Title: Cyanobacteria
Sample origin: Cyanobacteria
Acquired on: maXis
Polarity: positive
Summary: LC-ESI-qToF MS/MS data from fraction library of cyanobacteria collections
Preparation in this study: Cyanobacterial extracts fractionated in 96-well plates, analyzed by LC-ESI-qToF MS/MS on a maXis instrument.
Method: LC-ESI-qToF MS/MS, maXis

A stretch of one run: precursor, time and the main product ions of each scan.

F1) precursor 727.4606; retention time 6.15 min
(143.0941 6)
(163.1095 6)
(271.1439 5)
(292.2346 5)
(316.1573 7)
(317.0639 5)
(319.1654 5)
(327.1185 5)
(378.1803 7)
(399.1069 6)
(414.1605 5)
(441.1779 4)
(445.2464 5)
(449.2316 5)
(507.0256 5)
(512.1655 5)
(553.3365 5)
(619.7656 5)
(638.9078 4)
(641.3453 5)
(724.5140 5)
(727.4613 100)

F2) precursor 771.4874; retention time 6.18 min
(133.9711 7)
(161.8739 8)
(187.1474 7)
(233.1759 6)
(296.9965 8)
(303.8787 6)
(317.0744 10)
(353.2013 8)
(393.0820 8)
(424.9058 8)
(427.1858 7)
(490.2720 5)
(493.2544 6)
(499.0574 6)
(565.0551 6)
(657.8557 6)
(659.1529 6)
(685.8978 7)
(709.0983 7)
(768.5466 4)
(771.4832 100)

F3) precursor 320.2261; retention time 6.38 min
(145.0217 100)
(154.0574 63)
(188.1560 83)
(193.9078 75)
(201.0197 63)
(226.0137 83)
(227.0231 78)
(243.0180 78)
(245.1105 87)
(247.0931 63)
(260.9185 58)
(277.0383 88)
(291.0515 75)
(318.1525 78)
(318.2472 77)

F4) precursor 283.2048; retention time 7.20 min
(97.9899 74)
(105.0700 69)
(109.1012 80)
(117.0655 71)
(143.0854 63)
(157.1357 55)
(165.0212 55)
(183.1177 54)
(211.9839 77)
(224.2397 89)
(236.7664 78)
(245.1665 62)
(251.1295 62)
(263.1768 72)
(268.2997 57)
(281.1876 100)
(283.2071 60)

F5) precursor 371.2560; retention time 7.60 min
(147.1026 3)
(170.1097 3)
(181.1494 4)
(186.0466 3)
(189.0885 3)
(205.1468 3)
(235.1284 3)
(238.9095 3)
(244.1087 4)
(302.1814 4)
(305.8633 3)
(309.2191 19)
(310.2282 7)
(311.2226 4)
(328.2248 3)
(353.0634 3)
(354.1712 3)
(362.2396 3)
(363.3503 3)
(369.2351 9)
(369.2819 3)
(371.2553 100)

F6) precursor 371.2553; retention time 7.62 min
(119.0444 5)
(134.1073 9)
(135.1140 5)
(147.1195 4)
(153.0490 5)
(173.1473 6)
(187.1068 5)
(205.0812 5)
(211.1478 5)
(223.1389 4)
(225.1233 5)
(225.1681 5)
(229.0583 6)
(231.1777 5)
(249.1784 6)
(309.2183 17)
(310.2272 9)
(353.2423 5)
(369.2287 9)
(369.2563 12)
(369.3072 5)
(371.2559 100)

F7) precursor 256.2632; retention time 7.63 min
(102.0907 8)
(122.1083 8)
(133.1042 16)
(159.1183 6)
(174.1518 7)
(175.1091 6)
(185.0408 6)
(189.1624 8)
(195.1740 8)
(197.8300 6)
(199.1086 6)
(211.1334 8)
(224.7920 7)
(232.9271 6)
(239.1433 6)
(254.2464 6)
(256.2626 100)

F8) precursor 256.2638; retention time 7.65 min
(100.0777 2)
(114.1277 2)
(116.9688 2)
(143.0061 2)
(160.1315 3)
(165.9073 2)
(175.9581 2)
(176.1509 2)
(177.1588 3)
(179.1032 2)
(192.0860 3)
(199.8309 2)
(201.1893 3)
(215.0583 2)
(219.0696 2)
(219.1462 2)
(221.1040 2)
(223.1150 2)
(225.1859 2)
(230.1559 2)
(246.8839 2)
(256.2644 100)

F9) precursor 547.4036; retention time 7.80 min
(97.9703 5)
(209.0503 6)
(250.1340 6)
(273.2188 7)
(274.2100 6)
(279.1991 5)
(293.1772 100)
(294.1827 27)
(311.1449 7)
(311.1870 40)
(312.1902 12)
(313.1879 7)
(320.2113 7)
(329.1974 8)
(334.2043 10)
(339.2479 5)
(403.2444 6)
(513.2993 5)
(523.1686 6)
(529.3781 9)
(545.3261 18)
(547.4000 12)

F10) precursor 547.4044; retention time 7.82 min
(137.0572 5)
(153.0562 6)
(159.1131 4)
(162.1399 4)
(199.0999 4)
(237.2287 5)
(271.1536 5)
(285.1635 4)
(293.1772 100)
(294.1822 32)
(295.1834 5)
(309.1716 4)
(311.1888 55)
(312.1916 12)
(328.1883 5)
(329.2009 11)
(380.2381 5)
(395.2120 4)
(425.3162 4)
(442.2946 4)
(545.3212 10)
(547.4048 20)

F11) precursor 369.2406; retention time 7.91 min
(123.0423 7)
(143.0844 8)
(146.0949 7)
(155.0768 8)
(161.1301 7)
(175.1535 7)
(177.1180 8)
(211.1444 7)
(227.1759 7)
(237.1279 7)
(244.1142 7)
(289.1514 8)
(290.2539 8)
(291.0037 8)
(299.1946 18)
(301.0365 8)
(307.2112 8)
(327.2307 16)
(328.2491 9)
(353.2431 7)
(354.2489 7)
(369.2391 100)

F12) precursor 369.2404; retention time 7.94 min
(91.0562 4)
(117.9955 3)
(145.0841 3)
(147.1217 3)
(158.1004 3)
(159.1130 3)
(161.1202 4)
(253.1745 3)
(268.2967 3)
(281.1713 6)
(282.1801 3)
(289.0009 4)
(292.2276 3)
(293.2014 3)
(297.2194 3)
(299.1906 4)
(301.1865 4)
(337.1580 3)
(353.3620 3)
(367.1777 5)
(367.2069 3)
(369.2393 100)

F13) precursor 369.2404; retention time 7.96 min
(133.0798 4)
(159.0352 4)
(160.1289 5)
(191.1464 5)
(220.1785 4)
(221.1186 4)
(252.8674 5)
(281.1746 10)
(286.3107 4)
(287.1909 4)
(298.1672 4)
(299.1897 8)
(300.1997 4)
(306.1240 4)
(311.1519 4)
(325.2419 4)
(326.2154 4)
(331.2637 4)
(335.1328 5)
(346.2318 5)
(367.2304 5)
(369.2390 100)

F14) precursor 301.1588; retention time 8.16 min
(103.0542 15)
(105.0702 14)
(106.0743 7)
(107.0770 7)
(119.0574 7)
(127.0597 8)
(136.0618 10)
(142.0865 7)
(145.0651 35)
(180.0933 12)
(183.0831 7)
(203.0880 7)
(207.0782 8)
(208.0884 19)
(222.1084 8)
(223.1109 92)
(223.1507 7)
(224.1151 14)
(258.2756 8)
(281.1878 9)
(299.1942 14)
(301.1600 100)

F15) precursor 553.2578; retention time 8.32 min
(199.1280 4)
(215.0903 4)
(225.1171 4)
(228.1732 3)
(245.1075 4)
(261.1727 4)
(279.1792 3)
(314.0973 4)
(325.3065 4)
(361.1414 4)
(362.9136 4)
(398.2125 4)
(405.1371 4)
(419.1711 4)
(442.0182 4)
(470.1484 4)
(532.9881 4)
(536.2370 3)
(550.3441 4)
(551.2999 4)
(551.3555 21)
(553.2556 100)

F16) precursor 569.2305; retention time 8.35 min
(131.0889 7)
(184.8891 6)
(226.9508 16)
(261.0153 6)
(267.1214 8)
(294.9444 8)
(319.0126 8)
(362.9384 8)
(363.9346 7)
(366.8869 8)
(395.2239 9)
(401.2051 6)
(426.2182 8)
(430.9106 12)
(477.2572 6)
(503.1165 8)
(504.1393 6)
(562.6500 6)
(566.1584 6)
(567.3368 7)
(567.3794 6)
(569.2292 100)

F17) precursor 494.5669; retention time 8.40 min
(124.9525 6)
(137.1314 6)
(193.1820 7)
(209.1649 6)
(226.9441 8)
(230.2005 6)
(259.2169 7)
(259.2778 6)
(269.1019 6)
(282.2563 6)
(288.9183 22)
(327.2615 8)
(331.2520 6)
(362.9258 6)
(381.1574 7)
(450.7931 7)
(453.1371 7)
(459.4120 7)
(463.2720 6)
(463.7611 6)
(491.2884 6)
(494.5632 100)

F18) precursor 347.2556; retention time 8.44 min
(109.0983 6)
(133.1039 5)
(152.1096 6)
(159.1179 6)
(161.1276 6)
(209.0818 7)
(216.1422 6)
(235.0943 5)
(253.9317 5)
(255.2115 6)
(281.1277 5)
(281.2245 7)
(283.0096 5)
(309.1993 6)
(315.2409 5)
(330.2065 7)
(343.1998 7)
(345.1476 7)
(345.1940 9)
(345.2372 4)
(347.2547 100)

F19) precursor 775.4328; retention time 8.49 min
(399.2100 100)
(400.2142 20)
(401.2075 16)

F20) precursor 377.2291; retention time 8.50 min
(109.0257 8)
(156.1379 100)
(157.1392 18)
(162.1298 8)
(203.0623 7)
(232.1468 7)
(258.8364 8)
(262.8995 6)
(265.1957 9)
(289.1330 6)
(301.9907 6)
(308.8846 7)
(312.0267 8)
(312.0584 6)
(319.0443 6)
(375.2283 13)
(377.2278 12)

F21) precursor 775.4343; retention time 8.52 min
(135.1139 4)
(226.9478 4)
(399.2114 100)
(400.2135 37)
(401.2078 6)
(401.2647 6)
(771.4875 11)
(773.4934 4)

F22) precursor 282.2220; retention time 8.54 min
(95.0882 7)
(133.0881 9)
(134.0970 21)
(135.1001 6)
(177.1085 5)
(183.1020 6)
(210.1306 8)
(211.1336 7)
(212.1402 7)
(220.0252 6)
(220.9413 7)
(239.1648 8)
(242.0420 6)
(242.2433 13)
(243.2542 6)
(247.2394 6)
(260.0677 6)
(280.2649 6)
(282.2223 100)

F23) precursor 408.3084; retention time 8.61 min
(118.0191 6)
(131.0863 6)
(137.0789 9)
(138.0513 6)
(139.0775 8)
(151.0945 7)
(163.1473 6)
(164.1048 11)
(178.1220 9)
(180.0996 12)
(192.1357 14)
(206.1545 11)
(221.1759 62)
(222.1791 8)
(236.1598 13)
(248.1579 9)
(250.1768 100)
(251.1808 22)
(266.1714 42)
(346.8188 8)
(362.2987 24)
(406.2950 19)

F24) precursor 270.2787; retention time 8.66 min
(95.0881 6)
(135.0028 6)
(155.1141 7)
(162.9086 6)
(186.1277 8)
(204.1471 5)
(210.9595 7)
(224.1565 6)
(230.9535 7)
(233.2275 6)
(235.1127 5)
(242.2647 9)
(253.2124 6)
(268.1858 12)
(270.2785 100)

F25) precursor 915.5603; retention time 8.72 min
(158.1002 10)
(173.0971 9)
(203.1074 9)
(219.1045 10)
(229.1240 13)
(231.1075 10)
(297.1840 13)
(302.2152 10)
(329.1752 10)
(345.2143 13)
(393.1683 10)
(397.2340 9)
(445.2471 14)
(481.3021 10)
(497.2816 10)
(547.3109 13)
(613.3959 12)
(699.4188 10)
(911.5568 10)
(913.4783 12)
(913.5361 12)
(915.5614 100)

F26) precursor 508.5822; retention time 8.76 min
(107.0870 11)
(126.8508 8)
(145.0215 9)
(172.1243 10)
(173.0656 11)
(186.1301 8)
(258.0808 9)
(275.1265 8)
(284.3300 9)
(302.7723 7)
(303.8973 7)
(331.2197 10)
(341.1819 7)
(437.1977 8)
(441.2939 7)
(469.1253 8)
(474.3082 10)
(475.3534 7)
(505.7569 9)
(506.3154 9)
(506.5564 8)
(508.5772 100)

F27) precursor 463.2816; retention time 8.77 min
(145.1006 56)
(174.1223 41)
(220.9406 54)
(229.1208 48)
(229.1570 44)
(242.2891 53)
(285.1495 47)
(295.2151 48)
(309.1080 44)
(393.2105 100)
(395.2189 57)
(417.8657 54)
(430.2839 74)
(432.3051 46)
(442.9552 48)
(452.2778 48)
(461.3147 51)

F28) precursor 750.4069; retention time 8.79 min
(142.9438 10)
(143.0842 8)
(165.1284 11)
(188.1147 8)
(263.1603 9)
(277.0477 9)
(301.1674 8)
(322.2474 9)
(357.7672 8)
(403.1836 8)
(405.2643 8)
(492.3121 8)
(535.3604 8)
(693.3501 11)
(695.3442 13)
(704.4615 8)
(709.3787 100)
(710.3788 51)
(711.3812 29)
(711.4653 11)
(712.3723 19)
(748.4947 10)

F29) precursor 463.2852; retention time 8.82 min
(79.1035 25)
(141.9608 26)
(144.0911 32)
(163.0766 29)
(189.0884 35)
(192.1109 32)
(261.1054 28)
(263.1835 29)
(273.9072 38)
(299.0480 25)
(330.9020 28)
(332.2030 39)
(365.1849 28)
(378.2424 32)
(383.1392 28)
(423.1726 26)
(427.3324 30)
(442.3034 32)
(447.4499 32)
(461.2498 27)
(461.3781 36)
(463.2894 100)

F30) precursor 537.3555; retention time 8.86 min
(147.0399 14)
(197.1561 6)
(217.0830 6)
(228.0775 7)
(229.0734 7)
(251.1365 7)
(285.1942 6)
(286.2068 6)
(306.2534 7)
(318.1821 8)
(318.7889 6)
(322.7491 6)
(433.2549 6)
(453.1602 6)
(465.3756 8)
(466.1874 6)
(493.3524 6)
(519.3074 7)
(520.5872 6)
(534.3500 6)
(535.3189 10)
(537.3552 100)

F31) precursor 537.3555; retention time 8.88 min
(119.0880 10)
(150.0552 9)
(221.1428 8)
(231.0769 9)
(255.0375 11)
(265.2477 9)
(266.2541 10)
(274.8043 9)
(275.1046 8)
(284.2957 9)
(290.1160 9)
(299.2179 10)
(319.1823 9)
(347.1872 11)
(384.2976 9)
(399.2031 10)
(399.2827 9)
(423.3166 8)
(445.2977 10)
(491.1185 8)
(519.0130 8)
(537.3565 100)

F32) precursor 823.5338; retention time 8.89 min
(158.0683 10)
(159.1134 9)
(173.0978 11)
(187.1097 9)
(206.1259 10)
(229.1249 25)
(232.9790 9)
(245.1591 10)
(259.1285 10)
(287.1617 26)
(288.1621 10)
(295.1685 10)
(303.1132 9)
(331.2139 10)
(335.8847 11)
(359.1707 19)
(445.3029 19)
(446.3227 10)
(455.2857 12)
(464.3232 12)
(820.4659 10)
(823.5295 100)

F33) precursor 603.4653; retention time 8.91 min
(148.0865 8)
(178.1015 11)
(244.2235 11)
(271.2028 9)
(283.2611 7)
(313.2268 7)
(320.9277 8)
(321.2101 100)
(322.2138 20)
(323.2288 8)
(327.2233 7)
(335.1912 7)
(339.2199 57)
(340.2296 8)
(341.2342 8)
(358.2342 8)
(405.2053 7)
(531.3813 7)
(545.6060 10)
(585.4526 8)
(601.3553 12)
(603.4622 41)

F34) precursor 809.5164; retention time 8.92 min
(133.0903 11)
(189.1266 10)
(191.0694 10)
(191.1088 11)
(215.1896 10)
(221.0979 10)
(227.1401 13)
(279.1859 12)
(297.1913 13)
(301.1855 11)
(311.2012 15)
(316.2103 11)
(327.1868 16)
(363.2096 11)
(366.2427 10)
(409.2713 14)
(427.2764 11)
(442.2821 11)
(529.3508 10)
(775.5112 13)
(807.5286 23)
(809.5168 100)

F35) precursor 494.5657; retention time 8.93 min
(139.1526 10)
(161.1276 6)
(189.0443 7)
(242.2810 6)
(243.2909 7)
(256.1884 7)
(259.1756 7)
(260.1634 6)
(271.3171 7)
(283.1870 7)
(321.2304 9)
(325.1698 7)
(339.2293 7)
(356.1395 7)
(357.2182 7)
(359.3052 8)
(362.4016 8)
(378.8069 7)
(409.1767 7)
(451.0262 7)
(492.5478 27)
(494.5648 100)

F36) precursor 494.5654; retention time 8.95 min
(115.0759 5)
(119.0487 5)
(147.1098 5)
(151.1100 5)
(189.0918 7)
(216.1425 7)
(242.2897 7)
(265.0145 5)
(282.2639 6)
(288.9248 9)
(324.7435 6)
(348.1812 5)
(358.9287 7)
(362.9224 7)
(411.1970 5)
(430.9046 8)
(454.9792 5)
(460.3013 6)
(462.2933 5)
(491.1990 5)
(492.5604 5)
(494.5640 100)

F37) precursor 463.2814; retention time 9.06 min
(117.0720 54)
(137.0036 57)
(189.0910 71)
(193.1908 70)
(200.2079 54)
(242.2864 53)
(257.1165 50)
(259.9519 100)
(310.0505 56)
(318.1526 66)
(377.2362 59)
(387.0522 57)
(393.2319 53)
(419.9072 53)
(428.2559 56)
(460.3114 59)

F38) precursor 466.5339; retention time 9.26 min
(153.0858 3)
(177.1481 3)
(226.9530 5)
(232.9511 4)
(240.8852 3)
(265.9624 4)
(278.2357 3)
(288.9268 3)
(298.0883 4)
(330.9307 3)
(347.2309 3)
(364.7322 3)
(395.1855 3)
(419.3488 3)
(462.4043 3)
(463.2135 3)
(463.2879 4)
(463.7729 5)
(464.2852 8)
(464.3237 7)
(464.7912 5)
(466.5350 100)

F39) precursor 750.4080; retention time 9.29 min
(226.9528 4)
(709.3777 100)
(710.3815 50)
(711.3799 52)
(712.3843 26)
(713.3820 10)

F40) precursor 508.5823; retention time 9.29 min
(160.0836 6)
(185.0107 5)
(256.2238 5)
(256.2970 8)
(265.1633 5)
(270.3124 5)
(276.1645 6)
(284.3339 6)
(306.8871 5)
(353.2574 6)
(360.9485 6)
(411.7416 6)
(425.0904 5)
(437.2356 5)
(444.3226 5)
(451.8089 5)
(464.5078 5)
(481.2565 8)
(505.2387 5)
(506.3054 5)
(506.4205 5)
(508.5779 100)

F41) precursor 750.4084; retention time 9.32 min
(236.1534 4)
(693.3403 8)
(695.3383 7)
(709.3773 100)
(709.4855 5)
(710.3842 43)
(711.3810 66)
(712.3843 16)
(750.4001 5)

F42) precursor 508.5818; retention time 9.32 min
(161.0925 7)
(189.0801 6)
(202.1416 6)
(212.8806 6)
(226.9511 6)
(272.0655 7)
(279.8880 7)
(284.3307 6)
(294.1805 6)
(313.0190 7)
(316.8051 8)
(321.2273 8)
(355.3854 7)
(369.9390 8)
(410.1884 6)
(438.2453 8)
(441.3659 6)
(449.7847 6)
(486.2777 8)
(505.1852 6)
(506.2973 7)
(508.5801 100)

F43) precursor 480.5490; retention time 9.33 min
(140.1454 11)
(210.1308 10)
(211.1418 7)
(253.2094 10)
(259.0991 7)
(282.3173 9)
(354.2498 8)
(412.9016 8)
(415.8267 8)
(441.2937 19)
(442.2988 7)
(463.3617 7)
(477.3155 6)
(477.3526 8)
(478.3010 8)
(478.5683 11)
(480.5484 100)

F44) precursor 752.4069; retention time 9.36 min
(226.9541 6)
(466.3408 4)
(683.4308 5)
(693.3508 11)
(694.3540 7)
(695.3492 8)
(709.3776 100)
(710.3838 67)
(711.3799 82)
(712.3821 26)
(713.3754 16)
(714.3879 5)
(749.5278 11)
(750.5358 11)
(752.4177 4)

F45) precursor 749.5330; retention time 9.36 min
(313.2065 4)
(695.3521 6)
(709.3782 100)
(710.3831 45)
(711.3812 55)
(712.3830 21)
(713.3875 6)
(749.5262 13)

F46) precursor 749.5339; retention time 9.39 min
(226.9546 4)
(245.1573 5)
(381.2827 5)
(449.3391 4)
(487.1820 4)
(693.3458 7)
(694.3563 8)
(709.3799 100)
(709.4928 5)
(710.3810 46)
(711.3801 71)
(712.3817 23)
(713.3785 6)
(731.5173 4)
(749.5286 14)

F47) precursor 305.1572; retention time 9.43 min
(154.0007 5)
(161.1303 4)
(184.8916 5)
(191.1436 4)
(240.8788 6)
(247.8885 6)
(258.8683 4)
(303.1046 19)
(303.1425 4)
(303.1885 5)
(305.1576 100)

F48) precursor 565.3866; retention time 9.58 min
(134.0332 6)
(147.0416 6)
(158.9628 15)
(196.9794 6)
(219.1792 8)
(226.9489 18)
(227.9608 6)
(240.1687 8)
(263.2349 6)
(294.9355 8)
(301.2195 6)
(362.9242 28)
(363.9275 8)
(430.9150 15)
(497.3597 6)
(498.8948 6)
(531.2979 6)
(547.6711 7)
(557.5241 6)
(562.4078 6)
(563.3571 8)
(565.3832 100)

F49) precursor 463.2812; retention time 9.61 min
(99.0765 56)
(174.1119 73)
(278.8994 60)
(315.7922 58)
(357.1503 71)
(375.8530 71)
(390.2178 65)
(433.1746 63)
(455.8318 92)
(460.4240 63)
(460.7827 100)
(461.1075 73)
(461.1545 65)
(461.2101 56)
(461.3127 61)

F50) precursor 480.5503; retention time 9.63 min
(159.1129 5)
(171.0269 5)
(182.0313 5)
(200.9576 5)
(202.1754 6)
(226.9571 6)
(230.2492 5)
(254.2924 6)
(256.2998 5)
(257.3015 5)
(258.2857 5)
(351.8595 5)
(371.1646 4)
(385.1552 5)
(441.2985 5)
(442.3109 5)
(446.7884 4)
(477.3086 5)
(477.4391 6)
(478.3213 5)
(478.5835 4)
(480.5477 100)

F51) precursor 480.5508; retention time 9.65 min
(200.0554 4)
(215.9283 8)
(242.2796 4)
(278.9857 5)
(283.1764 4)
(285.1527 5)
(303.9160 4)
(361.4281 4)
(389.1764 4)
(441.2894 4)
(441.3312 4)
(465.6571 5)
(477.3543 4)
(478.5387 4)
(480.5487 100)

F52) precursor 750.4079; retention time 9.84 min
(709.3787 100)
(710.3837 53)
(711.3795 44)
(712.3821 15)
(750.4104 4)

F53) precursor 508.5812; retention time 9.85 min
(167.0113 4)
(189.9650 5)
(201.1269 4)
(226.9525 4)
(243.1266 4)
(256.2906 4)
(259.1149 3)
(270.3249 3)
(284.3238 3)
(342.1868 4)
(415.4856 3)
(426.1948 4)
(437.4190 4)
(438.2560 5)
(438.7729 3)
(440.2624 4)
(447.9083 3)
(470.3641 3)
(471.3012 3)
(475.2890 4)
(494.5634 3)
(508.5779 100)

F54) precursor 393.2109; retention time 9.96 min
(90.9783 8)
(149.0237 7)
(158.9661 6)
(184.8833 6)
(209.0990 7)
(226.9481 7)
(230.1223 5)
(233.1027 6)
(248.2676 6)
(262.8702 7)
(317.2386 6)
(321.8050 7)
(327.9319 6)
(329.1693 5)
(331.1294 5)
(349.2844 6)
(368.0613 6)
(380.7074 7)
(391.1622 6)
(391.2240 8)
(391.2801 7)
(393.2080 100)

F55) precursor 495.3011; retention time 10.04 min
(108.0823 1)
(158.9640 2)
(179.1085 1)
(226.9522 5)
(288.9200 1)
(294.9496 1)
(308.1648 1)
(319.2169 2)
(362.9239 3)
(368.1575 1)
(447.7824 1)
(464.2767 2)
(466.9264 1)
(475.3176 1)
(476.3315 1)
(492.2960 2)
(492.5555 2)
(492.7946 1)
(493.2438 2)
(493.5421 1)
(493.7809 1)
(495.3004 100)

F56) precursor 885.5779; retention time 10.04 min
(413.2661 45)
(414.2672 12)
(494.5644 9)
(495.2998 100)
(496.3036 34)
(497.3010 6)
(885.5770 5)

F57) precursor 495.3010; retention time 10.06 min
(80.8977 2)
(108.0841 2)
(115.0734 2)
(225.1854 2)
(226.9517 9)
(242.2767 2)
(243.1201 3)
(243.2846 2)
(294.9370 2)
(316.2946 2)
(362.9268 5)
(363.1884 2)
(417.2963 2)
(422.4962 2)
(441.3023 2)
(453.7859 2)
(474.3386 2)
(475.3224 2)
(492.5535 3)
(493.1297 2)
(493.5610 2)
(495.2990 100)

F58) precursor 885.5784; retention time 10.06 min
(226.9503 19)
(301.1379 6)
(302.1458 5)
(311.1935 4)
(336.1860 5)
(394.2620 5)
(413.2639 47)
(414.2671 18)
(418.2564 4)
(437.2352 5)
(494.5653 11)
(495.2180 4)
(495.2981 100)
(495.4691 4)
(495.5665 8)
(495.6642 5)
(496.2990 55)
(497.3036 23)
(660.9208 4)
(769.7857 5)
(883.5742 7)
(885.5734 6)

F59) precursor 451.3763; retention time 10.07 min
(188.1067 6)
(189.0140 7)
(189.1645 6)
(245.1196 5)
(276.2004 6)
(278.2052 6)
(289.9080 6)
(297.9193 7)
(345.3118 6)
(382.2659 11)
(383.2705 7)
(385.2000 5)
(413.2662 100)
(413.4024 8)
(414.2648 13)
(437.3393 5)
(440.7505 7)
(448.2826 6)
(448.3603 6)
(449.2059 6)
(451.3747 98)

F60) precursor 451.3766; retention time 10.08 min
(149.0201 3)
(173.0786 3)
(221.1536 3)
(258.1542 4)
(262.1959 3)
(306.2904 3)
(314.8378 3)
(315.1653 3)
(360.3241 3)
(370.2481 3)
(381.2974 4)
(384.1865 3)
(407.0773 3)
(413.2643 25)
(414.2732 4)
(419.2539 3)
(435.4805 3)
(443.8519 3)
(448.3160 3)
(449.1572 3)
(449.2820 3)
(451.3753 100)
